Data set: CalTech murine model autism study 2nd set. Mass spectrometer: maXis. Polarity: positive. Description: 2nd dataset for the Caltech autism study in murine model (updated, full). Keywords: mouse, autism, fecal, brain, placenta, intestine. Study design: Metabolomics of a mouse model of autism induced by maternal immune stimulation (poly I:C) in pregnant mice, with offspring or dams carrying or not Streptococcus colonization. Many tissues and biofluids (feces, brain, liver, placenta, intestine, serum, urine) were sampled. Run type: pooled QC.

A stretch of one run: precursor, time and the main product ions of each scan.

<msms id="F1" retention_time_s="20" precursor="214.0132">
<mz>214.012 204.141 198.075 198.052 196.109 191.047 152.037 124.038</mz>
<intensity>999 45 25 27 21 26 29 23</intensity>
</msms>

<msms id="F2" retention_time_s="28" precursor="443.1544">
<mz>269.095 268.107 152.059 137.051 136.062 132.101</mz>
<intensity>83 983 108 182 999 53</intensity>
</msms>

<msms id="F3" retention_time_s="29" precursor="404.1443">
<mz>269.107 268.107 193.002 137.047 136.064 97.028</mz>
<intensity>79 997 45 236 999 64</intensity>
</msms>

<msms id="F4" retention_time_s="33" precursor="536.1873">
<mz>269.093 268.106 137.047 136.063</mz>
<intensity>149 999 468 524</intensity>
</msms>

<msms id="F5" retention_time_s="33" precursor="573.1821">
<mz>269.091 268.107 138.045 137.046 136.063</mz>
<intensity>428 999 100 792 617</intensity>
</msms>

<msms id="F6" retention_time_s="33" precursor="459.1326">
<mz>355.076 305.103 268.101 231.047 185.041 177.037 148.063 137.049 136.063 130.050</mz>
<intensity>310 368 160 472 228 201 999 157 258 510</intensity>
</msms>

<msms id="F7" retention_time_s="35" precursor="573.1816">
<mz>269.091 268.106 138.050 137.048 136.063 119.037</mz>
<intensity>411 992 48 999 614 42</intensity>
</msms>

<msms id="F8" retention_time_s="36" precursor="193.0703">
<mz>193.069 190.040 174.065 170.068 138.908 137.068 136.063 132.107 105.004 88.021</mz>
<intensity>413 116 84 999 126 143 497 82 82 79</intensity>
</msms>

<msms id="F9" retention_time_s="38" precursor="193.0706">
<mz>193.069 183.009 170.066 136.061 135.048 135.006 129.049 128.061 120.025 85.031</mz>
<intensity>142 91 999 337 91 107 104 139 120 161</intensity>
</msms>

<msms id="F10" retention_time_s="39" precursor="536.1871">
<mz>269.102 268.106 137.047 136.063</mz>
<intensity>126 999 545 684</intensity>
</msms>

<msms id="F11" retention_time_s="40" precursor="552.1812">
<mz>285.107 284.103 268.107 153.061 153.045 152.058 137.047 136.063 135.035</mz>
<intensity>81 337 217 96 56 999 60 69 45</intensity>
</msms>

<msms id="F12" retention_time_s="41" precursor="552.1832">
<mz>285.102 284.101 268.108 153.060 152.059 136.063 135.033</mz>
<intensity>56 527 110 42 999 106 53</intensity>
</msms>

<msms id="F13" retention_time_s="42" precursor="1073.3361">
<mz>538.174 537.174 284.094 270.093 269.090 268.103 138.049 137.047</mz>
<intensity>159 665 41 80 559 143 65 999</intensity>
</msms>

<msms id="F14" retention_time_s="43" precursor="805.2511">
<mz>554.926 538.178 537.166 465.155 271.103 270.096 269.090 190.013 137.046 98.880</mz>
<intensity>48 136 232 42 107 56 521 44 999 41</intensity>
</msms>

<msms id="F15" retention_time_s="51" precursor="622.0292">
<mz>622.029 558.023 540.007 523.222 494.020 413.972 351.959 289.945 285.955 204.977</mz>
<intensity>999 24 116 23 31 25 41 25 39 25</intensity>
</msms>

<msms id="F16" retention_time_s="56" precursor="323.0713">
<mz>321.152 292.027 214.031 162.025 142.036 136.063 130.051 127.085 84.045 76.021</mz>
<intensity>191 240 178 173 164 497 999 191 173 253</intensity>
</msms>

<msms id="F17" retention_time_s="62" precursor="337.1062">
<mz>337.108 335.117 314.973 313.983 277.111 244.953 240.108 218.048 173.095 129.099</mz>
<intensity>999 118 176 133 157 145 129 114 121 125</intensity>
</msms>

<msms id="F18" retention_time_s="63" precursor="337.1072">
<mz>337.107 329.676 318.000 305.145 288.943 252.992 219.992 178.070 87.046 84.046</mz>
<intensity>999 124 75 85 85 88 78 85 72 88</intensity>
</msms>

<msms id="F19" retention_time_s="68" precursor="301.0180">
<mz>276.038 223.994 223.054 222.065 221.059 221.031 186.089 185.082 175.044 170.071</mz>
<intensity>125 140 339 188 999 162 205 305 194 117</intensity>
</msms>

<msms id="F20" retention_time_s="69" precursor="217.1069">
<mz>217.107 202.109 198.108 194.035 192.996 189.103 189.019 148.062 124.078 118.926</mz>
<intensity>999 138 89 127 130 104 127 175 127 112</intensity>
</msms>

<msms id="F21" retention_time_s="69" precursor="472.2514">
<mz>472.255 464.365 460.555 378.174 371.876 332.162 218.866 126.054 114.055 86.092</mz>
<intensity>999 38 38 46 51 39 54 43 63 39</intensity>
</msms>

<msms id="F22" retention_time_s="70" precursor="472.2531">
<mz>472.254 372.034 282.156 249.134 241.137 191.126 188.106 136.072 129.102 114.054</mz>
<intensity>999 35 33 41 46 35 34 36 98 52</intensity>
</msms>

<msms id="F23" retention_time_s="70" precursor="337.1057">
<mz>335.214 294.303 255.743 231.025 222.012 220.019 182.945 151.981 147.001 136.064</mz>
<intensity>599 759 639 599 599 639 579 779 799 999</intensity>
</msms>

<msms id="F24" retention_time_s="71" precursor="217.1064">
<mz>217.107 211.121 211.016 202.105 187.094 184.098 183.016 142.091 107.019 89.010</mz>
<intensity>999 72 95 75 70 235 67 72 77 125</intensity>
</msms>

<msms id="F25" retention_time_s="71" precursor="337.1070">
<mz>337.106 312.981 298.199 294.156 291.971 289.117 272.143 177.941 150.973 112.054</mz>
<intensity>999 85 85 91 105 85 105 85 83 88</intensity>
</msms>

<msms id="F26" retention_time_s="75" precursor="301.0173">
<mz>301.019 299.096 223.061 221.060 219.040 204.022 187.094 186.091 185.087 175.041</mz>
<intensity>252 67 179 999 93 73 98 588 206 88</intensity>
</msms>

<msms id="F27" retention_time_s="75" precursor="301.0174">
<mz>301.013 275.998 223.057 222.061 221.061 204.034 187.094 186.092 185.085 169.061</mz>
<intensity>180 61 311 180 999 112 115 627 336 81</intensity>
</msms>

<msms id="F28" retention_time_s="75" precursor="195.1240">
<mz>195.127 179.075 172.980 167.997 150.056 137.060 136.075 134.099 133.085 89.058</mz>
<intensity>999 164 264 128 228 244 400 132 132 216</intensity>
</msms>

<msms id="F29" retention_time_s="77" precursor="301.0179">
<mz>301.015 299.160 224.058 223.058 222.067 221.059 219.043 186.091 185.083 136.063</mz>
<intensity>356 82 97 314 96 999 109 490 450 136</intensity>
</msms>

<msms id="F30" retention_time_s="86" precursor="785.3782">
<mz>785.377 670.307 653.290 627.310 542.255 512.251 471.218 384.187 313.155 202.117</mz>
<intensity>999 237 137 185 178 161 200 154 267 135</intensity>
</msms>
